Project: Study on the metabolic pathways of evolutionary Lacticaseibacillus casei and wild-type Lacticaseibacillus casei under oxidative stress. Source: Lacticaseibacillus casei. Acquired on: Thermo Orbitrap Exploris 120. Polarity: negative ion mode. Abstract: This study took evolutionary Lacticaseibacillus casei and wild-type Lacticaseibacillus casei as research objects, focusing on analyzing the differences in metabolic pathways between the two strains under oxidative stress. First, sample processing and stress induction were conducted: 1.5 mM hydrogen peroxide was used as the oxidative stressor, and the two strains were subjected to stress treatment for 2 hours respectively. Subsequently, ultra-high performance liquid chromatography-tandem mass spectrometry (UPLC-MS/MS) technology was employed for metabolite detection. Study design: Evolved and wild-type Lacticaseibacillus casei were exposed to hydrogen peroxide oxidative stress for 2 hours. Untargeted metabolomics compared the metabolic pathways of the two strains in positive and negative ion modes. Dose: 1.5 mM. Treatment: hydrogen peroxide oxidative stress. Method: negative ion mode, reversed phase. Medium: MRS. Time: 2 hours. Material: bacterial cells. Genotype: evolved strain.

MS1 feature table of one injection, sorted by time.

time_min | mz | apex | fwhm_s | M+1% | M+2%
0.57 | 840.9445 | 7.2e5 | 1 | - | -
0.57 | 459.1001 | 7.0e5 | 2 | - | -
0.57 | 391.1127 | 6.5e5 | 3 | - | -
0.57 | 924.9086 | 6.4e5 | 2 | - | -
0.57 | 724.8730 | 6.4e5 | 2 | - | -
0.57 | 595.0745 | 6.1e5 | 2 | - | -
0.57 | 645.9490 | 5.4e5 | 2 | - | -
0.57 | 876.8217 | 4.3e5 | 2 | - | -
0.57 | 290.0374 | 1.6e6 | 3 | - | -
0.57 | 656.8857 | 1.3e6 | 2 | - | -
0.57 | 884.9279 | 1.2e6 | 2 | - | -
0.57 | 736.9179 | 1.2e6 | 2 | - | -
0.57 | 892.7957 | 1.1e6 | 2 | - | -
0.57 | 872.8933 | 8.7e5 | 2 | - | -
0.57 | 373.9989 | 7.5e5 | 2 | - | -
0.57 | 752.8900 | 7.4e5 | 1 | - | -
0.57 | 448.9961 | 7.2e5 | 2 | - | -
0.57 | 577.9617 | 6.9e5 | 2 | - | -
0.57 | 940.8829 | 6.5e5 | 2 | - | -
0.57 | 238.0238 | 5.9e5 | 2 | - | -
0.57 | 868.9528 | 5.9e5 | 2 | - | -
0.57 | 956.8512 | 5.5e5 | 1 | - | -
0.57 | 593.9345 | 5.5e5 | 2 | - | -
0.57 | 395.0392 | 5.5e5 | 2 | - | -
0.57 | 714.8406 | 5.1e5 | 2 | - | -
0.57 | 904.8364 | 4.3e5 | 1 | - | -
0.58 | 840.7823 | 3.1e6 | 2 | 17 | 28
0.58 | 664.9908 | 2.9e6 | 2 | 18 | -
0.58 | 824.8083 | 2.5e6 | 2 | 21 | 15
0.58 | 748.9521 | 2.4e6 | 2 | 20 | -
0.58 | 740.8472 | 2.3e6 | 2 | 17 | 28
0.58 | 816.9396 | 1.5e6 | 2 | 33 | -
0.58 | 764.8083 | 9.3e5 | 1 | 57 | -
0.58 | 441.9859 | 8.4e5 | 2 | - | -
0.58 | 668.9307 | 8.3e5 | 2 | - | -
0.58 | 976.7579 | 7.6e5 | 1 | - | -
0.58 | 798.8012 | 7.5e5 | 1 | - | -
0.58 | 820.8758 | 7.3e5 | 1 | - | -
0.58 | 862.8563 | 6.9e5 | 1 | - | -
0.58 | 848.8914 | 6.7e5 | 2 | - | -
0.58 | 794.8668 | 6.7e5 | 1 | - | -
0.58 | 952.9141 | 6.6e5 | 1 | - | -
0.58 | 395.9806 | 6.2e5 | 2 | - | -
0.58 | 748.8343 | 5.8e5 | 1 | - | -
0.58 | 960.7844 | 5.5e5 | 1 | - | -
0.58 | 878.9138 | 5.0e5 | 1 | - | -
0.58 | 936.9426 | 4.8e5 | 1 | - | -
0.58 | 680.8461 | 4.4e5 | 1 | - | -
0.58 | 784.9906 | 4.3e5 | 1 | - | -
0.58 | 729.9095 | 4.2e5 | 2 | - | -
0.58 | 612.9773 | 3.4e6 | 2 | 15 | 18
0.58 | 477.0023 | 3.3e6 | 2 | 16 | 15
0.58 | 652.7938 | 3.2e6 | 2 | - | -
0.58 | 788.7687 | 3.1e6 | 2 | 22 | 37
0.58 | 680.9648 | 3.1e6 | 2 | 18 | 20
0.58 | 584.8063 | 2.6e6 | 2 | - | -
0.58 | 696.9384 | 2.1e6 | 2 | - | -
0.58 | 856.7564 | 2.1e6 | 2 | - | -
0.58 | 628.9514 | 1.8e6 | 2 | - | -
0.58 | 908.7698 | 1.7e6 | 2 | - | -
0.58 | 502.8435 | 1.6e6 | 2 | - | -
0.58 | 872.7300 | 1.5e6 | 1 | - | -
0.58 | 924.7432 | 1.5e6 | 1 | - | -
0.58 | 764.9262 | 1.5e6 | 2 | - | -
0.58 | 832.9152 | 1.4e6 | 2 | - | -
0.58 | 804.7428 | 1.3e6 | 2 | - | -
0.58 | 736.7555 | 1.3e6 | 2 | - | -
0.58 | 806.7888 | 1.0e6 | 1 | - | -
0.58 | 654.7934 | 9.9e5 | 2 | - | -
0.58 | 900.9033 | 9.6e5 | 2 | - | -
0.58 | 730.8144 | 9.6e5 | 1 | - | -
0.58 | 434.8553 | 9.4e5 | 2 | - | -
0.58 | 780.9014 | 9.2e5 | 2 | - | -
0.58 | 780.7825 | 8.6e5 | 1 | - | -
0.58 | 940.7168 | 8.4e5 | 1 | - | -
0.58 | 738.8008 | 7.6e5 | 1 | - | -
0.58 | 712.9125 | 7.6e5 | 2 | - | -
0.58 | 696.8200 | 6.8e5 | 1 | - | -
0.58 | 916.8767 | 6.4e5 | 2 | - | -
0.58 | 661.9220 | 6.2e5 | 2 | - | -
0.58 | 858.7550 | 6.1e5 | 1 | - | -
0.58 | 768.8618 | 5.9e5 | 1 | - | -
0.58 | 726.8790 | 5.9e5 | 1 | - | -
0.58 | 296.8828 | 5.7e5 | 2 | - | -
0.58 | 722.8262 | 5.3e5 | 1 | - | -
0.58 | 806.7404 | 5.2e5 | 1 | - | -
0.58 | 518.8174 | 5.1e5 | 2 | - | -
0.58 | 790.8155 | 5.0e5 | 1 | - | -
0.58 | 698.9378 | 5.0e5 | 2 | - | -
0.58 | 820.7168 | 5.0e5 | 1 | - | -
0.58 | 366.8680 | 4.9e5 | 2 | - | -
0.58 | 968.8871 | 4.7e5 | 2 | - | -
0.58 | 874.7279 | 4.6e5 | 1 | - | -
0.58 | 926.7419 | 4.6e5 | 1 | - | -
0.58 | 766.9261 | 4.6e5 | 1 | - | -
0.58 | 196.9471 | 3.2e6 | 2 | - | -
0.58 | 131.0827 | 3.0e6 | 4 | - | -
0.58 | 364.8698 | 2.7e6 | 2 | - | -
0.58 | 409.0147 | 2.4e6 | 3 | - | -
0.58 | 516.8188 | 2.0e6 | 2 | - | -
0.58 | 560.9638 | 1.5e6 | 2 | - | -
0.58 | 282.9065 | 8.8e5 | 2 | - | -
0.58 | 448.8319 | 8.4e5 | 2 | - | -
0.58 | 492.9761 | 8.1e5 | 2 | - | -
0.58 | 668.7683 | 7.7e5 | 2 | - | -
0.58 | 586.8052 | 6.9e5 | 2 | - | -
0.58 | 600.7816 | 6.2e5 | 2 | - | -
0.58 | 156.0780 | 4.4e5 | 2 | - | -
0.58 | 644.9250 | 4.4e5 | 2 | - | -
0.58 | 471.1324 | 4.3e5 | 3 | - | -
0.59 | 474.8630 | 3.5e6 | 1 | - | -
0.59 | 558.8246 | 3.0e6 | 1 | - | -
0.59 | 390.9014 | 2.6e6 | 1 | - | -
0.59 | 506.8108 | 2.5e6 | 1 | - | -
0.59 | 574.7983 | 2.2e6 | 1 | - | -
0.59 | 542.8506 | 2.1e6 | 1 | - | -
0.59 | 335.1574 | 1.7e6 | 2 | - | -
0.59 | 626.8120 | 1.6e6 | 1 | - | -
0.59 | 642.7857 | 1.6e6 | 1 | - | -
0.59 | 458.8890 | 1.4e6 | 1 | - | -
0.59 | 341.0272 | 1.2e6 | 2 | - | -
0.59 | 648.7942 | 1.2e6 | 1 | - | -
0.59 | 466.9941 | 1.2e6 | 1 | - | -
0.59 | 300.9321 | 1.0e6 | 1 | - | -
0.59 | 534.9816 | 9.8e5 | 1 | - | -
0.59 | 664.7682 | 9.3e5 | 1 | - | -
0.59 | 492.8352 | 8.0e5 | 1 | - | -
0.59 | 403.1456 | 7.7e5 | 4 | - | -
0.59 | 602.9693 | 7.3e5 | 2 | - | -
0.59 | 526.8765 | 7.1e5 | 1 | - | -
0.59 | 632.8205 | 4.8e5 | 2 | - | -
0.59 | 286.8746 | 3.0e6 | 1 | - | -
0.59 | 361.0508 | 2.6e6 | 1 | - | -
0.59 | 438.8232 | 2.0e6 | 1 | - | -
0.59 | 377.0248 | 1.7e6 | 1 | - | -
0.59 | 445.0126 | 1.6e6 | 1 | - | -
0.59 | 370.8357 | 1.4e6 | 1 | - | -
0.59 | 429.0384 | 1.4e6 | 1 | - | -
0.59 | 474.8213 | 1.4e6 | 1 | - | -
0.59 | 307.9979 | 1.3e6 | 1 | - | -
0.59 | 458.8474 | 1.3e6 | 1 | - | -
0.59 | 187.9968 | 1.2e6 | 1 | - | -
0.59 | 186.9392 | 1.2e6 | 1 | - | -
0.59 | 323.9717 | 1.1e6 | 1 | - | -
0.59 | 240.0104 | 1.1e6 | 1 | - | -
0.59 | 590.7726 | 9.2e5 | 1 | - | -
0.59 | 564.7897 | 9.0e5 | 1 | - | -
0.59 | 451.0202 | 8.5e5 | 1 | - | -
0.59 | 480.8292 | 8.2e5 | 1 | - | -
0.59 | 267.0214 | 7.1e5 | 1 | - | -
0.59 | 383.0330 | 6.0e5 | 1 | - | -
0.60 | 368.8774 | 2.7e6 | 1 | - | -
0.60 | 390.8595 | 2.4e6 | 1 | - | -
0.60 | 352.9033 | 2.2e6 | 1 | - | -
0.60 | 186.0388 | 2.2e6 | 1 | - | -
0.60 | 221.9998 | 2.0e6 | 1 | - | -
0.60 | 178.0723 | 1.9e6 | 1 | - | -
0.60 | 306.8982 | 1.7e6 | 1 | - | -
0.60 | 309.0375 | 1.6e6 | 1 | - | -
0.60 | 322.8722 | 1.4e6 | 1 | - | -
0.60 | 237.9737 | 1.3e6 | 1 | - | -
0.60 | 200.0179 | 1.2e6 | 1 | - | -
0.60 | 384.8513 | 1.0e6 | 1 | - | -
0.60 | 428.9970 | 9.2e5 | 1 | - | -
0.60 | 502.9323 | 5.2e5 | 1 | - | -
0.60 | 251.0053 | 3.5e6 | 1 | - | -
0.60 | 74.0248 | 2.4e6 | 1 | - | -
0.60 | 273.9712 | 2.1e6 | 1 | - | -
0.60 | 161.0569 | 1.7e6 | 1 | - | -
0.60 | 266.9056 | 1.6e6 | 1 | - | -
0.60 | 202.0124 | 1.2e6 | 1 | - | -
0.61 | 489.0174 | 3.0e6 | 1 | - | -
0.61 | 229.0232 | 2.9e6 | 1 | - | -
0.61 | 202.0835 | 2.8e6 | 1 | - | -
0.61 | 205.0831 | 2.7e6 | 2 | - | -
0.61 | 592.7790 | 2.0e6 | 1 | - | -
0.61 | 345.0204 | 1.9e6 | 1 | - | -
0.61 | 253.1307 | 1.5e6 | 1 | - | -
0.61 | 232.0941 | 1.5e6 | 1 | - | -
0.61 | 236.0778 | 1.5e6 | 2 | - | -
0.61 | 188.0678 | 1.2e6 | 1 | - | -
0.61 | 318.8769 | 1.2e6 | 1 | - | -
0.61 | 145.0620 | 1.0e6 | 1 | - | -
0.61 | 319.1263 | 9.7e5 | 1 | - | -
0.61 | 433.1341 | 6.8e5 | 1 | - | -
0.61 | 391.0761 | 3.5e6 | 1 | - | -
0.61 | 219.0623 | 3.2e6 | 1 | - | -
0.61 | 630.8182 | 3.2e6 | 1 | - | -
0.61 | 369.0584 | 3.2e6 | 1 | - | -
0.61 | 363.9817 | 3.0e6 | 2 | - | -
0.61 | 565.0124 | 2.9e6 | 1 | - | -
0.61 | 250.0934 | 2.8e6 | 2 | - | -
0.61 | 386.1307 | 2.2e6 | 1 | - | -
0.61 | 586.9942 | 2.2e6 | 1 | - | -
0.61 | 646.7921 | 1.9e6 | 3 | - | -
0.61 | 558.0619 | 1.5e6 | 1 | - | -
0.61 | 242.0800 | 1.4e6 | 2 | - | -
0.61 | 162.0409 | 1.3e6 | 1 | - | -
0.61 | 494.9688 | 1.1e6 | 2 | - | -
0.61 | 711.2199 | 1.1e6 | 1 | - | -
0.61 | 227.0660 | 1.0e6 | 4 | - | -
0.62 | 648.0032 | 2.4e6 | 3 | - | -
0.62 | 246.0734 | 2.3e6 | 3 | - | -
0.62 | 312.0255 | 2.3e6 | 2 | - | -
0.62 | 124.0074 | 2.2e6 | 2 | - | -
0.62 | 128.0353 | 2.2e6 | 2 | - | -
0.62 | 287.0288 | 1.8e6 | 2 | - | -
0.62 | 258.0387 | 1.5e6 | 4 | - | -
0.62 | 176.0566 | 1.5e6 | 1 | - | -
0.62 | 341.9997 | 1.4e6 | 1 | - | -
0.62 | 221.9843 | 1.3e6 | 1 | - | -
0.62 | 296.8952 | 1.3e6 | 2 | - | -
0.62 | 493.9998 | 1.2e6 | 1 | - | -
0.62 | 168.9908 | 1.0e6 | 4 | - | -
0.62 | 160.0616 | 6.6e5 | 2 | - | -
0.62 | 376.1018 | 3.1e6 | 3 | - | -
0.62 | 229.0119 | 3.0e6 | 3 | - | -
0.62 | 171.0065 | 2.6e6 | 3 | - | -
0.62 | 272.0653 | 2.4e6 | 2 | - | -
0.62 | 102.0561 | 1.9e6 | 2 | - | -
0.62 | 292.0724 | 1.8e6 | 2 | - | -
0.62 | 701.1909 | 1.5e6 | 3 | - | -
0.62 | 357.1040 | 1.4e6 | 3 | - | -
0.62 | 182.0130 | 1.4e6 | 3 | - | -
0.62 | 164.0388 | 1.4e6 | 3 | - | -
0.62 | 264.1090 | 1.3e6 | 2 | - | -
0.62 | 290.0284 | 1.3e6 | 3 | - | -
0.62 | 171.0412 | 1.1e6 | 2 | - | -
0.63 | 861.1695 | 3.5e6 | 3 | 37 | -
0.63 | 453.1018 | 2.8e6 | 2 | - | -
0.63 | 262.0156 | 2.7e6 | 2 | - | -
0.63 | 322.0547 | 1.8e6 | 2 | - | -
0.63 | 195.9510 | 1.7e6 | 3 | - | -
0.63 | 175.0725 | 1.7e6 | 3 | - | -
0.63 | 300.0491 | 1.6e6 | 4 | - | -
0.63 | 460.0626 | 1.2e6 | 2 | - | -
0.63 | 247.0578 | 1.2e6 | 3 | - | -
0.63 | 446.0472 | 1.1e6 | 2 | - | -
0.63 | 392.0600 | 1.1e6 | 2 | - | -
0.63 | 294.0696 | 1.0e6 | 1 | - | -
0.63 | 120.0384 | 8.3e5 | 5 | - | -
0.63 | 294.9279 | 2.2e6 | 3 | - | -
0.63 | 280.1038 | 2.2e6 | 3 | - | -
0.63 | 424.0686 | 2.0e6 | 2 | - | -
0.63 | 159.0300 | 1.5e6 | 7 | - | -
0.63 | 321.0230 | 1.4e6 | 1 | - | -
0.63 | 273.0493 | 1.2e6 | 2 | - | -
0.63 | 327.0938 | 1.2e6 | 3 | - | -
0.63 | 358.0658 | 1.1e6 | 4 | - | -
0.63 | 437.0698 | 7.5e5 | 4 | - | -
0.64 | 410.0028 | 3.0e6 | 2 | - | -
0.64 | 345.1040 | 2.5e6 | 2 | - | -
0.64 | 333.0595 | 2.4e6 | 3 | - | -
0.64 | 346.0449 | 1.4e6 | 5 | - | -
0.64 | 488.1621 | 1.3e6 | 2 | - | -
0.64 | 627.9380 | 1.2e6 | 2 | - | -
0.64 | 216.0299 | 1.1e6 | 2 | - | -
0.64 | 83.0138 | 6.6e5 | 4 | - | -
0.64 | 539.1388 | 3.0e6 | 4 | - | -
0.64 | 152.9959 | 2.9e6 | 4 | - | -
0.64 | 233.0781 | 2.6e6 | 3 | - | -
0.64 | 605.9563 | 2.6e6 | 3 | - | -
0.64 | 304.0442 | 2.4e6 | 2 | - | -
0.64 | 292.0442 | 2.3e6 | 2 | - | -
0.64 | 142.9751 | 2.2e6 | 4 | - | -
0.64 | 797.0923 | 1.8e6 | 2 | - | -
0.64 | 331.0884 | 1.8e6 | 2 | - | -
0.64 | 673.1597 | 1.3e6 | 2 | - | -
0.64 | 549.1679 | 1.3e6 | 3 | - | -
0.64 | 125.0245 | 1.2e6 | 2 | - | -
0.64 | 326.9890 | 1.2e6 | 4 | - | -
0.64 | 239.0775 | 1.0e6 | 4 | - | -
0.64 | 388.1476 | 8.3e5 | 3 | - | -
0.64 | 803.1758 | 7.7e5 | 2 | - | -
0.64 | 286.0601 | 7.5e5 | 3 | - | -
0.64 | 266.9675 | 7.4e5 | 3 | - | -
0.65 | 420.0213 | 3.4e6 | 2 | - | -
0.65 | 297.0399 | 2.5e6 | 4 | - | -
0.65 | 488.8778 | 2.4e6 | 3 | - | -
0.65 | 375.1151 | 1.9e6 | 4 | - | -
0.65 | 507.1569 | 1.9e6 | 3 | - | -
0.65 | 925.2453 | 1.6e6 | 2 | - | -
0.65 | 455.0811 | 1.2e6 | 3 | - | -
0.65 | 429.1038 | 1.1e6 | 3 | - | -
0.65 | 175.0249 | 1.0e6 | 4 | - | -
0.65 | 413.0744 | 2.5e6 | 2 | - | -
0.65 | 526.8338 | 2.2e6 | 3 | - | -
0.65 | 285.0190 | 1.8e6 | 1 | - | -
0.65 | 365.1203 | 1.8e6 | 2 | - | -
0.65 | 301.0140 | 1.8e6 | 1 | - | -
0.65 | 85.0295 | 1.6e6 | 4 | - | -
0.65 | 432.1028 | 1.6e6 | 2 | - | -
0.65 | 387.0716 | 1.6e6 | 4 | - | -
0.65 | 425.0706 | 1.5e6 | 2 | - | -
0.65 | 405.0919 | 1.3e6 | 3 | - | -
0.65 | 243.0182 | 1.0e6 | 3 | - | -
0.65 | 230.0437 | 8.2e5 | 3 | - | -
0.65 | 168.9814 | 6.6e5 | 3 | - | -
0.65 | 338.0781 | 3.6e6 | 2 | - | -
0.65 | 360.0970 | 3.4e6 | 2 | - | -
0.65 | 352.0933 | 3.0e6 | 3 | - | -
0.65 | 291.0125 | 2.8e6 | 3 | - | -
0.65 | 315.0936 | 2.3e6 | 3 | - | -
0.65 | 341.1088 | 2.3e6 | 3 | - | -
0.65 | 388.0763 | 2.2e6 | 2 | - | -
0.65 | 185.0223 | 2.1e6 | 3 | - | -
0.65 | 99.0088 | 2.0e6 | 6 | - | -
0.65 | 733.0170 | 1.9e6 | 2 | - | -
0.65 | 484.0978 | 1.9e6 | 2 | - | -
0.65 | 328.0346 | 1.8e6 | 3 | - | -
0.65 | 268.9835 | 1.5e6 | 2 | - | -
0.65 | 608.8364 | 1.5e6 | 4 | - | -
0.65 | 72.9931 | 1.5e6 | 4 | - | -
0.65 | 122.9758 | 1.5e6 | 3 | - | -
0.65 | 604.0235 | 1.4e6 | 1 | - | -
0.65 | 253.0137 | 1.4e6 | 3 | - | -
0.65 | 184.9858 | 1.3e6 | 4 | - | -
0.65 | 242.0439 | 1.1e6 | 3 | - | -
0.65 | 575.0183 | 1.1e6 | 2 | - | -
0.65 | 473.0932 | 1.1e6 | 2 | - | -
0.65 | 754.1867 | 9.7e5 | 2 | - | -
0.65 | 137.9868 | 9.6e5 | 3 | - | -
0.65 | 315.0105 | 9.5e5 | 3 | - | -
0.65 | 771.1367 | 9.4e5 | 2 | - | -
0.65 | 273.8507 | 7.2e5 | 1 | - | -
0.66 | 754.9990 | 2.9e6 | 2 | - | -
0.66 | 323.0791 | 2.8e6 | 2 | - | -
0.66 | 781.2019 | 2.8e6 | 1 | - | -
0.66 | 242.0519 | 2.4e6 | 5 | - | -
0.66 | 231.0278 | 2.1e6 | 3 | - | -
0.66 | 290.0995 | 2.0e6 | 3 | - | -
0.66 | 396.0833 | 1.8e6 | 2 | - | -
0.66 | 770.9720 | 1.4e6 | 2 | - | -
0.66 | 279.0529 | 1.3e6 | 2 | - | -
0.66 | 274.8498 | 1.3e6 | 1 | - | -
0.66 | 242.1150 | 1.2e6 | 1 | - | -
0.66 | 541.1365 | 1.1e6 | 3 | - | -
0.66 | 140.9864 | 1.1e6 | 3 | - | -
0.66 | 389.0940 | 1.1e6 | 2 | - | -
0.66 | 182.9971 | 1.1e6 | 2 | - | -
0.66 | 261.0018 | 1.0e6 | 2 | - | -
0.66 | 213.0076 | 9.9e5 | 2 | - | -
0.66 | 291.0029 | 9.8e5 | 2 | - | -
0.66 | 441.0734 | 9.1e5 | 1 | - | -
0.66 | 192.0516 | 9.0e5 | 2 | - | -
0.66 | 283.0240 | 8.4e5 | 3 | - | -
0.66 | 80.9749 | 8.2e5 | 2 | - | -
0.66 | 78.9859 | 7.7e5 | 2 | - | -
0.66 | 187.0195 | 5.9e5 | 2 | - | -
0.66 | 559.0455 | 3.6e6 | 3 | - | -
0.66 | 300.0397 | 3.6e6 | 4 | - | -
0.66 | 118.9986 | 3.3e6 | 3 | - | -
0.66 | 138.9707 | 2.7e6 | 3 | - | -
0.66 | 154.9752 | 2.7e6 | 4 | - | -
0.66 | 381.0846 | 2.4e6 | 3 | - | -
0.66 | 159.9654 | 2.1e6 | 2 | - | -
0.66 | 351.0734 | 2.0e6 | 2 | - | -
0.66 | 672.9954 | 2.0e6 | 1 | - | -
0.66 | 247.0936 | 1.9e6 | 2 | - | -
0.66 | 630.8182 | 1.6e6 | 2 | - | -
0.66 | 395.0637 | 1.5e6 | 1 | - | -
0.66 | 359.0498 | 1.1e6 | 2 | - | -
0.66 | 236.0779 | 1.0e6 | 2 | - | -
0.66 | 366.0727 | 9.9e5 | 2 | - | -
0.66 | 440.0627 | 9.5e5 | 2 | - | -
0.66 | 359.1199 | 8.9e5 | 4 | - | -
0.66 | 412.9859 | 8.3e5 | 2 | - | -
0.66 | 565.0120 | 8.1e5 | 1 | - | -
0.66 | 296.8950 | 7.1e5 | 1 | - | -
0.66 | 207.0094 | 6.6e5 | 3 | - | -
0.67 | 154.9283 | 2.3e6 | 2 | - | -
0.67 | 353.0533 | 2.0e6 | 1 | - | -
0.67 | 450.8386 | 1.2e6 | 2 | - | -
0.67 | 257.8115 | 1.1e6 | 1 | - | -
0.67 | 342.0865 | 1.0e6 | 2 | - | -
0.67 | 259.8084 | 9.8e5 | 1 | - | -
0.67 | 336.0621 | 9.0e5 | 2 | - | -
0.67 | 262.0572 | 8.3e5 | 3 | - | -
0.67 | 254.9816 | 7.6e5 | 2 | - | -
0.67 | 270.0290 | 2.5e6 | 2 | - | -
0.67 | 197.8080 | 2.4e6 | 2 | - | -
0.67 | 275.0886 | 2.1e6 | 2 | - | -
0.67 | 195.8111 | 2.1e6 | 1 | - | -
0.67 | 307.0459 | 1.6e6 | 4 | - | -
0.67 | 96.9658 | 1.6e6 | 2 | - | -
0.67 | 199.8052 | 1.3e6 | 1 | - | -
0.67 | 261.0730 | 1.3e6 | 5 | - | -
0.67 | 256.0136 | 8.3e5 | 3 | - | -
0.67 | 224.0237 | 7.0e5 | 2 | - | -
0.67 | 191.0563 | 6.7e5 | 3 | - | -
0.67 | 404.1048 | 6.2e5 | 3 | - | -
0.67 | 379.0686 | 4.9e5 | 2 | - | -
0.68 | 354.1074 | 2.7e6 | 1 | - | -
0.68 | 413.1093 | 2.6e6 | 2 | - | -
0.68 | 314.8958 | 2.4e6 | 2 | - | -
0.68 | 367.1053 | 2.1e6 | 3 | - | -
0.68 | 247.0224 | 1.8e6 | 2 | - | -
0.68 | 321.0638 | 1.5e6 | 2 | - | -
0.68 | 232.8935 | 1.4e6 | 2 | - | -
0.68 | 363.0721 | 1.1e6 | 1 | - | -
